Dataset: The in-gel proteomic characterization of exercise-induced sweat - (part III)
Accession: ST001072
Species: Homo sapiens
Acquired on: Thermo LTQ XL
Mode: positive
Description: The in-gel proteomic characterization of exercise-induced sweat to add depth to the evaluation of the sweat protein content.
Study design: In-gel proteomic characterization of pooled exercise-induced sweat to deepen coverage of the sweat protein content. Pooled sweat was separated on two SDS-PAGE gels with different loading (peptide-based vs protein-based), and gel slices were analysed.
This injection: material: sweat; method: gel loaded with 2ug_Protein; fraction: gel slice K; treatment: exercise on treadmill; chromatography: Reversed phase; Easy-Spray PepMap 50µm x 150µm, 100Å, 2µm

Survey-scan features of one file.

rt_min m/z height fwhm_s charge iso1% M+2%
23.28 724.114 5.6e4 80 - - -
23.28 1487.617 5.6e4 32 - - -
23.28 447.029 4.7e4 166 - - -
23.28 655.302 4.1e4 26 - - -
23.28 1287.111 3.4e4 78 - - -
23.38 923.017 5.6e4 132 - - -
23.38 466.025 5.1e4 173 - - -
23.38 1039.486 4.9e4 21 - - -
23.38 461.000 4.6e4 139 - - -
23.38 496.976 3.8e4 166 - - -
23.38 484.972 3.5e4 145 - - -
23.38 415.035 3.3e4 131 - - -
23.38 918.029 3.3e4 123 - - -
23.38 929.993 3.1e4 117 - - -
23.38 929.036 3.1e4 125 - - -
23.38 938.997 2.3e4 103 - - -
23.38 944.044 2.3e4 47 - - -
23.38 785.324 1.9e4 32 - - -
23.38 500.997 1.8e4 47 - - -
23.38 890.021 1.7e4 70 - - -
23.49 918.985 3.8e4 104 - - -
23.49 963.034 2.8e4 88 - - -
23.63 509.946 2.3e4 65 - - -
23.83 865.492 5.4e4 26 - - -
23.83 1264.559 4.7e4 59 - - -
23.83 454.266 4.5e4 52 - - -
23.83 371.228 4.4e4 26 - - -
23.83 895.421 2.9e4 41 - - -
23.93 826.360 6.4e4 41 - - -
23.93 844.360 6.2e4 21 - - -
23.93 674.260 4.6e4 21 - - -
23.93 886.470 3.6e4 46 - - -
23.93 680.087 2.8e4 46 - - -
23.93 658.105 2.1e4 41 - - -
23.93 371.314 2.0e4 80 - - -
23.93 472.980 1.9e4 49 - - -
24.06 764.605 5.0e4 22 - - -
24.06 792.106 3.2e4 53 - - -
24.18 865.882 2.8e4 40 - - -
24.18 558.789 2.3e4 27 - - -
24.31 1115.571 2.8e4 27 - - -
24.51 901.160 6.6e4 52 - - -
24.71 536.305 6.3e4 41 - - -
24.71 846.621 5.2e4 75 - - -
24.78 764.858 6.4e4 41 - - -
24.95 897.891 3.9e4 56 - - -
25.17 874.887 4.6e4 70 - - -
25.17 453.029 4.1e4 58 - - -
25.17 466.997 3.5e4 29 - - -
25.54 433.736 2.6e4 43 - - -
25.54 357.065 2.6e4 937 - - -
25.54 610.999 2.1e4 110 - - -
25.66 865.874 4.8e4 51 - - -
25.66 1318.601 3.1e4 42 - - -
25.66 485.049 3.0e4 78 - - -
25.66 838.385 2.7e4 35 - - -
25.77 617.017 4.2e4 35 - - -
25.77 886.137 2.5e4 56 - - -
25.77 838.630 1.8e4 41 - - -
25.89 907.649 6.4e4 21 2 108 -
25.89 566.112 4.9e4 48 - - -
25.89 503.106 3.5e4 78 - - -
26.01 780.351 1.6e4 43 - - -
26.12 854.366 6.5e4 56 2 51 -
26.12 872.385 6.5e4 27 - - -
26.12 854.617 6.0e4 27 - - -
26.12 588.095 5.4e4 71 - - -
26.12 992.437 4.4e4 43 - - -
26.12 1027.923 4.3e4 20 - - -
26.12 901.370 3.0e4 48 - - -
26.12 618.051 1.3e4 145 - - -
26.23 804.066 4.4e4 21 - - -
26.23 764.912 2.8e4 35 - - -
26.23 892.063 2.5e4 43 - - -
26.34 1125.893 1.7e4 60 - - -
26.47 896.899 5.8e4 31 - - -
26.47 880.381 5.4e4 23 - - -
26.47 930.403 5.3e4 23 2 175 -
26.47 858.865 4.7e4 43 - - -
26.47 821.107 2.5e4 60 2 58 -
26.47 690.125 1.9e4 51 - - -
26.60 901.402 4.4e4 39 - - -
26.60 936.429 2.7e4 39 3 129 -
26.60 901.151 2.3e4 46 - - -
26.73 1024.691 5.4e4 39 2 72 -
26.73 1024.941 4.4e4 74 - - -
26.73 880.625 3.8e4 61 - - -
26.73 983.788 3.3e4 46 - - -
26.73 473.088 1.5e4 102 - - -
26.86 841.391 5.5e4 30 - - -
26.86 1185.243 4.1e4 23 2 137 -
26.86 926.652 2.3e4 69 - - -
26.86 880.874 2.1e4 46 - - -
26.99 899.385 4.2e4 23 - - -
26.99 872.632 9.8e3 78 - - -
27.12 1094.713 4.4e4 23 - - -
27.12 1158.503 2.4e4 71 1 113 -
27.12 1158.838 2.1e4 55 - - -
27.12 870.885 1.3e4 39 - - -
27.24 803.357 6.2e4 40 - - -
27.24 1150.819 3.3e4 31 - - -
27.24 929.669 3.1e4 24 - - -
27.24 1059.188 2.5e4 24 - - -
27.24 1156.512 2.2e4 86 3 139 -
27.37 1018.930 4.0e4 55 - - -
27.37 865.879 3.4e4 24 - - -
27.37 797.869 2.8e4 32 1 52 -
27.37 1159.174 2.1e4 71 3 127 -
27.51 647.321 3.7e4 40 - - -
27.51 879.884 3.4e4 24 - - -
27.51 968.186 1.8e4 48 - - -
27.64 1028.446 4.0e4 24 - - -
27.64 918.384 3.8e4 47 - - -
27.64 371.100 3.7e4 506 - - -
27.64 1028.195 3.0e4 32 2 77 -
27.64 714.666 2.9e4 32 - - -
27.64 644.336 2.3e4 32 3 94 -
27.64 715.336 2.0e4 32 - - -
27.64 963.950 1.4e4 40 - - -
27.64 643.304 1.3e4 40 - - -
27.64 360.026 1.3e4 390 - - -
27.64 559.019 1.1e4 71 - - -
27.64 773.337 1.1e4 94 - - -
27.64 891.371 9.5e3 47 - - -
27.64 539.033 7.1e3 48 - - -
27.78 842.875 4.8e4 56 - - -
27.78 842.749 4.1e4 24 - - -
27.78 842.999 3.8e4 32 - - -
27.78 962.997 3.3e4 32 - - -
27.78 963.426 2.4e4 48 - - -
27.78 446.118 1.3e4 281 - - -
27.78 537.037 9.7e3 55 - - -
27.91 522.276 6.2e4 23 2 47 -
27.91 902.388 5.9e4 23 - - -
27.91 829.450 3.7e4 31 - - -
27.91 963.284 3.2e4 39 - - -
27.91 713.355 3.2e4 23 - - -
27.91 842.624 3.2e4 40 2 94 -
27.91 474.265 3.0e4 31 - - -
27.91 901.887 2.8e4 47 - - -
27.91 902.889 2.8e4 23 - - -
27.91 962.854 2.4e4 40 - - -
27.91 843.250 1.7e4 32 - - -
27.91 903.140 9.7e3 39 - - -
27.91 369.120 9.6e3 64 - - -
28.04 902.638 3.5e4 31 - - -
28.04 865.388 3.4e4 78 - - -
28.04 1071.491 1.8e4 55 1 65 -
28.04 932.672 1.6e4 64 - - -
28.04 561.017 1.0e4 55 - - -
28.17 869.133 5.4e4 23 - - -
28.17 409.034 3.3e4 141 - - -
28.17 529.058 1.6e4 78 - - -
28.30 868.631 3.0e4 31 - - -
28.30 869.382 3.0e4 78 - - -
28.30 871.147 2.9e4 39 2 121 -
28.30 869.883 1.2e4 47 - - -
28.30 507.075 1.0e4 71 - - -
28.30 799.612 8.9e3 54 - - -
28.43 1026.428 5.0e4 24 - - -
28.43 1019.432 4.2e4 47 - - -
28.43 1028.939 3.1e4 31 - - -
28.43 1022.182 1.9e4 39 - - -
28.43 1389.228 1.5e4 47 3 144 -
28.56 803.378 3.8e4 23 - - -
28.56 823.372 6.6e3 70 - - -
28.69 481.588 6.4e4 23 - - -
28.69 742.358 6.1e4 23 2 89 -
28.69 749.357 6.0e4 23 - - -
28.69 443.260 5.9e4 23 - - -
28.69 1161.560 5.9e4 23 - - -
28.69 713.380 5.4e4 23 - - -
28.69 457.275 5.1e4 23 - - -
28.69 556.343 5.1e4 23 - - -
28.69 358.160 5.0e4 23 - - -
28.69 856.380 4.3e4 39 - - -
28.69 757.344 3.6e4 23 2 79 -
28.69 357.194 3.5e4 23 - - -
28.69 865.887 9.6e3 47 - - -
28.81 427.301 1.4e4 86 - - -
28.81 409.291 9.8e3 63 - - -
28.95 531.301 5.2e4 24 - - -
28.95 356.068 2.6e4 1976 - - -
28.95 393.296 6.5e3 150 - - -
29.08 1000.450 2.6e4 39 - - -
29.08 684.120 1.9e4 54 - - -
29.08 706.104 1.9e4 102 - - -
29.22 996.496 2.2e4 30 - - -
29.22 861.385 1.0e4 70 - - -
29.22 893.139 7.9e3 61 - - -
29.22 578.124 6.4e3 174 - - -
29.22 400.983 5.8e3 61 - - -
29.34 651.317 2.5e4 39 - - -
29.34 788.357 9.3e3 70 - - -
29.47 375.992 1.1e4 173 - - -
29.47 617.348 5.1e3 30 - - -
29.59 906.407 5.5e4 30 2 56 -
29.59 682.106 4.8e4 101 1 31 33
29.59 670.912 2.3e4 30 - - -
29.59 921.900 2.3e4 46 2 100 -
29.59 593.825 2.3e4 31 - - -
29.59 671.314 2.0e4 46 - - -
29.59 661.337 1.2e4 53 - - -
29.59 726.071 1.1e4 70 - - -
29.59 670.711 1.1e4 54 - - -
29.72 704.088 5.6e4 61 1 22 24
29.72 671.112 2.2e4 54 - - -
29.72 895.882 2.1e4 31 - - -
29.72 769.442 1.9e4 23 - - -
29.72 700.165 1.2e4 79 - - -
29.72 699.999 1.2e4 70 - - -
29.72 720.053 9.3e3 61 - - -
29.72 502.259 6.9e3 31 - - -
29.72 885.438 5.7e3 53 - - -
29.85 471.073 2.5e4 78 - - -
29.85 673.915 1.4e4 63 - - -
29.85 688.269 1.3e4 54 - - -
29.85 580.311 1.2e4 47 - - -
29.85 493.054 8.1e3 71 - - -
29.85 505.102 7.9e3 257 - - -
29.85 428.889 6.2e3 221 - - -
29.98 647.322 5.0e4 47 1 25 -
29.98 593.262 4.7e4 23 - - -
29.98 632.359 4.2e4 39 - - -
29.98 592.274 3.8e4 23 2 70 -
29.98 600.256 3.2e4 40 2 49 -
29.98 358.160 3.0e4 39 - - -
29.98 582.787 2.6e4 23 - - -
29.98 556.223 1.5e4 39 - - -
29.98 603.266 1.3e4 46 - - -
29.98 418.993 9.1e3 250 - - -
29.98 859.419 8.7e3 31 - - -
29.98 544.997 4.9e3 63 - - -
30.11 964.435 1.2e4 63 - - -
30.11 387.052 5.9e3 64 - - -
30.24 887.123 2.7e4 24 - - -
30.24 684.121 2.1e4 40 1 23 -
30.24 785.869 1.5e4 40 - - -
30.24 886.876 1.5e4 40 - - -
30.24 387.979 1.1e4 197 - - -
30.24 1142.841 7.6e3 63 - - -
30.24 473.089 6.5e3 47 - - -
30.37 588.292 1.5e4 32 2 44 -
30.51 773.380 1.9e4 48 - - -
30.51 758.787 1.3e4 40 - - -
30.51 447.114 8.9e3 120 - - -
30.51 885.253 8.4e3 57 - - -
30.64 1011.454 4.9e4 24 - - -
30.64 898.378 1.6e4 88 - - -
30.64 860.387 9.1e3 96 - - -
30.64 1142.504 7.3e3 111 - - -
30.78 675.306 6.2e4 40 - - -
30.78 631.288 2.3e4 24 - - -
30.78 934.416 2.2e4 40 - - -
30.78 973.433 2.0e4 24 - - -
30.78 927.422 9.7e3 73 - - -
30.78 697.009 9.5e3 109 - - -
30.91 905.399 2.2e4 32 - - -
30.91 675.027 1.4e4 81 - - -
30.91 426.045 6.5e3 135 - - -
30.91 373.096 5.5e3 126 - - -
31.04 369.120 7.2e3 80 - - -
31.18 445.118 3.0e4 1976 - - -
31.18 679.973 2.6e4 48 - - -
31.18 899.906 2.6e4 32 - - -
31.32 789.415 3.9e4 40 - - -
31.32 827.922 2.3e4 33 2 64 -
31.32 893.377 2.0e4 48 - - -
31.32 934.402 1.7e4 45 2 92 -
31.45 870.501 3.9e4 24 1 42 -
31.45 809.885 2.8e4 24 - - -
31.45 784.874 2.4e4 69 2 73 -
31.45 648.510 1.4e4 84 - - -
31.45 545.012 1.2e4 53 - - -
31.59 1179.550 3.8e4 22 - - -
31.59 801.333 3.7e4 22 - - -
31.59 804.342 2.1e4 29 - - -
31.59 808.816 1.3e4 45 - - -
31.59 724.846 1.1e4 61 - - -
31.72 903.482 3.7e4 29 - - -
31.72 702.832 1.7e4 53 - - -
31.83 1024.974 6.3e4 21 2 91 -
31.83 559.179 6.1e4 21 - - -
31.83 673.665 5.9e4 29 - - -
31.83 1019.998 5.9e4 21 - - -
31.83 895.884 5.6e4 21 - - -
31.83 1210.687 5.4e4 29 - - -
31.83 1195.176 5.0e4 29 - - -
31.83 480.218 4.7e4 21 - - -
31.83 822.407 4.3e4 36 1 47 -
31.83 575.296 4.2e4 21 2 91 -
31.83 1142.519 4.2e4 37 - - -
31.83 403.203 4.0e4 29 - - -
31.83 895.632 4.0e4 29 - - -
31.83 667.069 3.2e4 29 - - -
31.83 1024.472 2.9e4 21 - - -
31.83 681.324 2.8e4 37 - - -
31.83 895.384 2.8e4 53 - - -
31.83 371.155 2.8e4 29 - - -
31.83 666.569 2.2e4 53 - - -
31.83 595.281 2.0e4 29 - - -
31.83 579.286 1.9e4 21 - - -
31.83 432.884 1.1e4 93 - - -
31.93 648.109 4.5e4 53 - - -
31.93 648.310 3.8e4 45 - - -
31.93 647.708 3.5e4 45 - - -
31.93 809.634 2.7e4 29 - - -
31.93 792.262 2.4e4 61 - - -
31.93 1198.849 1.9e4 22 - - -
31.93 820.886 1.9e4 54 3 205 -
31.93 963.932 1.4e4 76 2 117 -
31.93 843.377 5.3e3 69 - - -
32.06 926.419 5.9e4 39 - - -
32.06 789.366 3.4e4 53 2 95 -
32.06 682.338 2.4e4 37 - - -
32.06 905.347 2.4e4 68 1 56 -
32.33 600.272 3.7e4 24 3 74 -
32.47 390.143 5.7e4 32 - - -
32.47 1020.532 5.7e4 24 - - -
32.47 581.283 4.9e4 32 - - -
32.47 447.254 4.8e4 48 - - -
32.47 614.988 4.4e4 32 - - -
32.47 461.179 3.6e4 32 - - -
32.47 674.077 3.1e4 40 - - -
32.47 779.392 1.8e4 55 - - -
32.60 890.470 6.5e4 32 - - -
32.60 1164.585 1.9e4 62 - - -
32.60 373.096 4.8e3 48 - - -
32.73 1212.598 5.0e4 24 1 60 -
32.73 719.814 4.8e4 24 2 54 -
32.73 1400.676 4.6e4 24 1 75 -
32.73 1097.571 4.1e4 40 - - -
32.73 617.334 3.4e4 24 - - -
32.73 524.197 3.2e4 24 - - -
32.73 489.276 3.0e4 31 - - -
32.73 722.823 2.4e4 31 2 83 -
32.86 866.895 3.7e4 24 - - -
32.86 369.121 6.5e3 63 - - -
32.99 698.347 5.7e4 40 - - -
32.99 1373.703 5.6e4 31 1 79 -
32.99 362.111 5.4e4 31 - - -
32.99 802.464 5.3e4 31 - - -
32.99 877.457 3.3e4 69 - - -
32.99 1018.423 3.1e4 23 - - -
32.99 706.329 2.6e4 46 - - -
32.99 761.368 2.4e4 47 - - -
32.99 784.468 1.2e4 31 - - -
32.99 706.831 1.0e4 31 - - -
33.11 789.367 5.3e4 46 2 50 -
33.11 430.087 2.4e4 1954 - - -
33.25 674.967 4.5e4 37 - - -
33.39 1017.493 4.1e4 53 1 46 -
33.39 818.366 2.4e4 77 - - -
33.49 577.124 1.3e4 173 - - -
33.61 763.876 3.2e4 39 - - -
33.80 691.268 6.1e4 18 - - -
33.80 774.252 6.0e4 38 - - -
33.80 1162.486 5.6e4 18 - - -
33.80 759.373 5.4e4 18 - - -
33.80 818.875 3.9e4 26 - - -
33.80 935.361 3.8e4 26 - - -
33.80 1393.672 3.4e4 26 - - -
33.80 708.344 3.2e4 32 - - -
33.80 941.357 3.0e4 18 - - -
33.80 783.860 3.0e4 70 - - -
33.80 673.002 2.9e4 34 - - -
34.02 701.846 2.1e4 63 - - -
34.15 734.124 3.8e4 48 - - -
34.15 684.113 2.2e4 42 - - -
34.28 1108.936 3.2e4 24 - - -
34.28 523.031 1.6e4 63 - - -
34.28 812.855 1.5e4 48 - - -
34.28 812.913 1.2e4 71 - - -
34.42 628.808 2.9e4 48 - - -
34.42 545.012 2.0e4 55 - - -
34.55 683.350 3.7e4 32 - - -
34.55 897.434 2.1e4 32 - - -
34.55 430.887 1.2e4 424 - - -
34.55 442.007 1.0e4 48 - - -
34.68 560.044 2.9e4 39 - - -
34.68 796.877 2.2e4 102 - - -
34.68 1128.034 1.3e4 48 - - -
34.68 637.962 1.1e4 55 - - -
34.81 912.907 4.2e4 48 - - -
34.81 750.687 8.8e3 55 - - -
34.94 854.517 9.1e3 47 - - -
34.94 369.120 6.3e3 87 - - -
35.07 361.024 9.7e3 95 - - -
35.20 1108.554 2.2e4 63 - - -
35.33 1446.674 6.5e4 24 - - -
35.33 848.399 5.7e4 39 2 73 -
35.33 772.067 5.2e4 24 - - -
35.33 775.368 3.4e4 32 - - -
35.60 813.921 6.2e4 25 - - -
35.74 682.338 6.5e4 22 - - -
35.74 843.871 6.4e4 22 - - -
35.74 838.894 2.9e4 39 - - -
35.74 741.905 2.6e4 55 - - -
35.74 839.881 2.6e4 47 - - -
35.74 432.884 9.6e3 192 - - -
